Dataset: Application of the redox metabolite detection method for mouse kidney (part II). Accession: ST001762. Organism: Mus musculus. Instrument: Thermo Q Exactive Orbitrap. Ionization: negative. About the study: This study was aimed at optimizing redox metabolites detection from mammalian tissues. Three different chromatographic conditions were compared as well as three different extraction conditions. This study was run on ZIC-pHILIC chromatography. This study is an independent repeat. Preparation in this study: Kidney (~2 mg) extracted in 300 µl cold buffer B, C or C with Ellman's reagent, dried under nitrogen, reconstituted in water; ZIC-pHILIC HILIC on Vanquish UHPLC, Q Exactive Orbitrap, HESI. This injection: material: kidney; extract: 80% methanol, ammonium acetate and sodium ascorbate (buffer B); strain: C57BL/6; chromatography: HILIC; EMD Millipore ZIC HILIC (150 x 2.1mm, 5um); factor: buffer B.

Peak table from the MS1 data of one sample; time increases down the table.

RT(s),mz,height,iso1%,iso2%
486,295.026,9.7e4,-,-
486,83.014,9.4e4,-,-
486,445.051,9.3e4,-,-
486,224.083,8.9e4,-,-
486,316.152,7.3e4,-,-
486,324.057,6.9e4,-,-
487,157.012,6.0e5,-,-
487,309.023,2.3e5,-,-
487,213.905,1.7e5,-,-
487,249.042,1.4e5,-,-
487,451.068,1.4e5,7,-
487,353.005,9.9e4,-,-
487,363.160,9.3e4,-,-
487,346.118,7.3e4,-,-
487,269.248,7.2e4,-,-
487,258.109,7.1e4,-,-
488,393.116,9.6e4,-,-
489,259.130,2.5e5,-,-
489,211.909,2.3e5,-,-
489,403.063,1.8e5,-,-
489,102.056,1.4e5,-,-
489,295.053,1.0e5,-,-
489,383.026,9.6e4,-,-
489,335.043,8.9e4,-,-
489,279.032,7.7e4,-,-
489,221.155,7.6e4,-,-
489,279.078,7.2e4,-,-
489,312.193,6.7e4,-,-
490,391.001,2.7e5,-,-
490,88.004,1.8e5,-,-
490,250.947,1.4e5,-,-
490,125.900,1.3e5,-,-
490,257.078,1.0e5,-,-
490,99.045,9.1e4,-,-
490,303.002,8.5e4,-,-
490,250.145,7.2e4,-,-
492,238.007,2.2e5,-,-
492,202.943,2.0e5,-,-
492,437.026,1.5e5,-,-
492,293.074,1.2e5,-,-
492,386.140,1.1e5,-,-
492,249.150,9.7e4,-,-
492,122.008,8.6e4,-,-
492,244.999,8.5e4,-,-
492,300.944,6.7e4,-,-
493,296.952,6.7e5,8,50
493,134.865,3.0e5,-,-
493,312.168,2.7e5,19,-
493,170.833,2.3e5,-,-
493,193.943,2.0e5,-,-
493,134.047,2.0e5,-,-
493,136.863,9.9e4,-,-
493,195.938,9.4e4,-,-
493,348.124,9.1e4,-,-
493,335.992,7.4e4,-,-
493,313.057,7.4e4,-,-
495,281.051,3.8e5,-,-
495,239.017,2.0e5,-,-
495,116.072,1.4e5,-,-
495,220.008,1.3e5,-,-
495,168.836,1.3e5,-,-
495,214.971,1.0e5,-,-
495,316.068,9.3e4,-,-
495,341.093,8.5e4,-,-
495,279.233,7.7e4,-,-
496,315.057,1.1e5,-,-
496,324.099,5.2e5,-,-
496,334.992,4.7e5,-,-
496,327.057,4.4e5,14,-
496,123.902,4.1e5,-,-
496,273.109,2.0e5,-,-
496,333.995,1.3e5,-,-
496,574.086,1.2e5,-,-
496,214.996,1.1e5,-,-
496,153.019,9.6e4,-,-
496,594.063,9.4e4,19,-
496,285.062,9.2e4,-,-
496,204.939,9.0e4,-,-
497,274.130,1.9e5,5,-
497,353.090,8.0e4,-,-
498,135.025,2.7e5,-,-
498,316.981,1.9e5,-,-
498,303.120,9.7e4,21,-
498,386.973,7.6e4,-,-
498,97.004,7.0e4,-,-
498,179.019,7.0e4,-,-
499,372.124,3.8e5,21,7
499,199.001,3.5e5,-,-
499,308.995,3.5e5,-,-
499,197.005,9.4e4,-,-
499,189.041,8.5e4,-,-
501,208.935,3.7e5,-,-
501,317.109,3.5e5,-,-
501,210.932,1.6e5,-,-
501,166.975,1.4e5,-,-
501,324.058,9.6e4,-,-
501,244.167,8.1e4,-,-
502,275.041,3.5e5,-,-
502,345.104,2.4e5,-,-
502,232.925,1.3e5,-,-
502,243.046,9.1e4,-,-
502,286.912,7.4e4,-,-
502,166.023,7.1e4,-,-
504,129.019,6.5e5,-,-
504,172.958,6.3e5,-,-
504,320.092,3.5e5,11,-
504,289.141,1.5e5,-,-
504,290.088,1.4e5,-,-
504,285.046,1.3e5,-,-
504,125.900,1.1e5,-,-
504,190.036,1.1e5,-,-
504,387.226,9.5e4,-,-
504,163.062,9.2e4,-,-
504,359.158,8.9e4,-,-
504,315.396,8.7e4,49,-
504,144.111,8.7e4,-,-
504,244.067,8.4e4,-,-
504,173.958,6.8e4,-,-
505,288.120,6.3e5,-,-
505,135.971,4.9e5,-,-
505,96.977,2.5e5,-,-
505,203.054,2.4e5,-,-
505,122.968,2.2e5,-,-
505,174.041,1.9e5,-,-
505,140.978,1.3e5,-,-
505,247.040,1.2e5,-,-
505,371.137,8.2e4,-,-
505,259.166,7.3e4,-,-
507,116.960,2.0e5,-,-
507,156.943,1.2e5,-,-
507,228.932,1.1e5,-,-
507,142.999,8.9e4,-,-
507,289.124,8.3e4,-,-
507,198.954,8.3e4,-,-
507,350.103,8.0e4,-,-
507,204.913,8.0e4,-,-
507,206.950,7.3e4,-,-
508,155.994,4.2e5,-,-
508,376.137,2.6e5,16,-
510,188.939,1.6e5,-,-
510,254.015,1.0e5,-,-
510,154.947,1.0e5,-,-
510,236.023,1.0e5,-,-
510,112.986,9.9e4,-,-
510,302.073,7.0e4,-,-
511,90.971,3.9e5,-,-
511,275.054,2.4e5,-,-
511,375.115,1.8e5,-,-
511,369.121,1.5e5,25,-
511,144.976,1.4e5,-,-
511,111.009,1.2e5,-,-
511,350.073,9.0e4,-,-
511,232.094,7.1e4,-,-
511,113.061,6.9e4,-,-
513,279.053,4.5e5,9,-
513,284.125,3.9e5,16,-
513,198.088,1.6e5,-,-
513,368.158,1.1e5,-,-
513,176.056,1.0e5,-,-
513,158.127,9.6e4,-,-
513,237.099,9.5e4,-,-
513,278.057,9.5e4,-,-
513,94.993,7.6e4,-,-
513,300.130,7.4e4,-,-
514,300.076,1.4e5,-,-
514,203.104,4.5e5,12,-
514,315.094,4.1e5,17,5
514,309.102,1.2e5,-,-
514,195.041,8.8e4,-,-
514,172.073,8.6e4,-,-
514,175.061,8.1e4,-,-
514,277.051,8.0e4,-,-
514,380.070,6.8e4,-,-
516,419.179,1.3e5,-,-
516,254.698,1.1e5,-,-
516,125.900,9.4e4,-,-
517,146.046,3.0e5,-,-
517,228.999,1.4e5,-,-
517,292.016,9.7e4,-,-
517,212.054,9.1e4,-,-
517,140.984,6.9e4,-,-
517,105.936,6.7e4,-,-
519,189.088,6.7e5,-,-
519,141.017,2.4e5,-,-
519,153.020,1.5e5,-,-
519,200.054,1.2e5,-,-
519,411.062,9.1e4,-,-
519,310.078,8.6e4,-,-
519,138.020,8.4e4,-,-
519,239.077,8.3e4,-,-
519,161.009,8.2e4,-,-
519,103.004,7.6e4,-,-
520,265.148,1.6e5,16,-
520,349.144,8.6e4,-,-
520,75.009,2.2e5,-,-
520,123.061,2.1e5,-,-
520,303.125,1.4e5,-,-
520,157.087,1.1e5,-,-
520,708.085,1.0e5,-,-
520,145.051,9.6e4,-,-
520,273.146,8.4e4,-,-
520,274.104,7.0e4,-,-
520,213.017,6.9e4,-,-
521,318.131,6.2e5,16,-
521,242.052,5.0e5,-,-
521,359.120,3.7e5,17,-
521,245.012,3.1e5,-,-
521,299.025,2.4e5,-,-
521,93.035,1.8e5,-,-
521,324.083,1.7e5,22,-
521,300.120,1.6e5,-,-
521,384.104,1.4e5,-,-
521,439.149,1.3e5,20,-
521,111.009,1.3e5,-,-
521,239.140,9.8e4,-,-
521,328.028,9.1e4,-,-
521,419.067,8.6e4,-,-
523,361.008,2.2e5,17,-
523,216.036,4.5e5,-,-
523,185.020,3.2e5,-,-
523,191.067,2.7e5,-,-
523,74.025,1.6e5,-,-
523,306.100,1.6e5,-,-
523,153.017,1.4e5,-,-
523,177.041,1.4e5,-,-
523,421.587,1.3e5,36,-
523,133.087,1.2e5,-,-
523,427.127,9.8e4,-,-
523,360.011,9.8e4,-,-
523,611.113,9.8e4,-,-
523,273.007,8.7e4,-,-
523,205.053,7.8e4,-,-
523,295.103,7.7e4,-,-
523,408.163,7.7e4,-,-
524,143.035,5.8e5,-,-
524,119.035,5.0e5,-,-
524,299.118,3.8e5,-,-
524,176.044,3.8e5,-,-
524,85.030,2.9e5,-,-
524,382.104,2.6e5,-,-
524,193.072,2.6e5,-,-
524,211.083,2.3e5,-,-
524,73.792,2.0e5,-,-
524,149.046,2.0e5,-,-
524,463.094,1.9e5,-,-
524,406.737,1.1e5,-,-
524,311.038,1.1e5,-,-
524,227.104,1.1e5,-,-
524,159.066,1.1e5,-,-
524,273.073,1.1e5,-,-
524,116.035,7.1e4,-,-
526,283.030,6.8e5,7,6
526,322.083,3.5e5,-,-
526,73.793,2.9e5,-,-
526,113.036,2.5e5,-,-
526,547.168,2.4e5,23,-
526,353.090,2.2e5,21,-
526,282.034,1.8e5,-,-
526,307.114,1.7e5,6,-
526,99.009,1.6e5,-,-
526,331.114,1.2e5,-,-
526,397.116,1.1e5,-,-
526,125.024,1.0e5,-,-
526,309.132,9.1e4,-,-
526,394.147,9.0e4,-,-
526,125.900,8.9e4,-,-
526,417.188,8.8e4,-,-
526,409.111,8.7e4,-,-
526,360.088,8.1e4,-,-
526,305.064,7.7e4,-,-
527,282.065,7.3e4,-,-
527,151.040,2.9e5,-,-
527,142.999,1.3e5,-,-
527,212.065,1.1e5,-,-
527,460.107,9.1e4,69,-
527,214.072,8.4e4,-,-
527,346.090,7.9e4,-,-
527,224.065,7.2e4,-,-
529,365.052,4.6e5,-,-
529,288.120,3.3e5,-,-
529,234.008,2.6e5,-,-
529,155.059,2.4e5,-,-
529,283.114,2.3e5,-,-
529,310.115,2.3e5,4,-
529,216.051,2.2e5,-,-
529,229.988,1.8e5,-,-
529,610.611,1.7e5,-,-
529,95.014,1.6e5,-,-
529,228.064,1.5e5,-,-
529,357.142,1.4e5,8,-
529,343.137,1.2e5,-,-
529,310.724,9.5e4,-,-
529,145.992,8.5e4,-,-
529,131.054,8.1e4,-,-
529,220.083,7.6e4,-,-
529,328.079,7.6e4,-,-
529,473.239,7.6e4,-,-
529,291.120,7.5e4,-,-
529,386.159,7.0e4,-,-
529,285.065,6.8e4,-,-
530,250.039,8.8e4,-,-
530,227.993,3.9e5,-,-
530,259.105,2.4e5,-,-
530,143.072,1.6e5,-,-
530,170.998,1.5e5,-,-
530,209.030,1.5e5,-,-
530,921.224,1.1e5,-,-
530,79.957,1.0e5,-,-
530,342.133,7.5e4,-,-
530,333.059,7.4e4,-,-
530,304.141,6.9e4,-,-
532,411.165,4.4e5,17,-
532,152.044,3.4e5,-,-
532,235.170,1.5e5,-,-
532,96.985,8.8e4,-,-
532,286.105,8.1e4,-,-
532,274.177,7.1e4,-,-
533,263.071,2.4e5,-,-
533,253.002,8.4e4,-,-
533,89.044,3.3e5,-,-
533,261.150,1.9e5,-,-
533,277.059,1.7e5,-,-
533,257.114,1.6e5,-,-
533,318.131,1.5e5,-,-
533,279.077,1.5e5,-,-
533,234.696,1.1e5,-,-
533,254.989,1.1e5,-,-
533,666.251,1.0e5,-,-
533,294.179,9.9e4,-,-
533,376.138,9.2e4,-,-
533,237.003,7.3e4,-,-
534,362.078,2.4e5,-,-
535,229.084,1.2e5,-,-
535,693.265,1.1e5,28,-
535,358.128,9.6e4,-,-
535,372.135,9.0e4,-,-
535,378.135,8.1e4,-,-
536,381.543,4.3e5,-,-
536,511.101,3.4e5,83,-
536,393.536,1.9e5,-,-
536,311.062,1.5e5,-,-
536,318.066,1.4e5,-,-
536,315.024,1.1e5,-,-
536,294.069,1.0e5,-,-
537,644.270,6.1e5,-,-
537,370.129,3.0e5,-,-
537,255.365,1.1e5,-,-
538,79.957,6.7e5,-,-
538,96.969,4.9e5,-,-
538,292.072,3.1e5,-,-
538,321.104,2.5e5,-,-
538,275.125,2.2e5,-,-
538,227.052,1.9e5,-,-
538,169.008,1.7e5,-,-
538,625.143,1.6e5,-,-
538,319.047,1.5e5,-,-
538,258.038,1.5e5,-,-
538,254.989,1.5e5,-,-
538,502.218,1.1e5,-,-
538,454.125,1.1e5,-,-
538,355.093,9.2e4,-,-
539,167.012,5.5e5,-,-
539,115.004,4.5e5,-,-
539,470.061,4.2e5,-,-
539,316.035,2.9e5,-,-
539,645.273,2.5e5,-,-
539,346.127,2.4e5,-,-
539,610.201,2.2e5,-,-
539,79.526,2.1e5,-,-
539,382.044,2.0e5,-,-
539,639.654,2.0e5,-,-
539,379.069,1.9e5,-,-
539,402.069,1.8e5,-,-
539,340.078,1.6e5,-,-
539,332.110,1.5e5,-,-
539,360.070,1.1e5,-,-
539,354.072,9.6e4,-,-
540,352.084,2.1e5,-,-
540,427.151,6.8e4,-,-
540,302.101,6.8e5,-,-
540,383.116,6.5e5,-,-
540,124.001,5.9e5,-,-
540,860.267,5.1e5,-,-
540,87.009,4.5e5,-,-
540,895.321,4.2e5,-,-
540,485.184,3.8e5,-,-
540,219.004,3.6e5,-,-
540,526.119,3.4e5,-,-
540,430.114,3.1e5,42,-
540,637.197,3.0e5,-,-
540,129.092,3.0e5,-,-
540,769.288,2.9e5,-,-
540,345.143,2.6e5,-,-
540,282.092,2.4e5,-,-
540,213.017,2.0e5,-,-
540,403.093,1.7e5,-,-
540,660.198,1.6e5,-,-
540,317.113,1.5e5,-,-
540,505.106,1.4e5,-,-
542,172.524,6.4e5,-,-
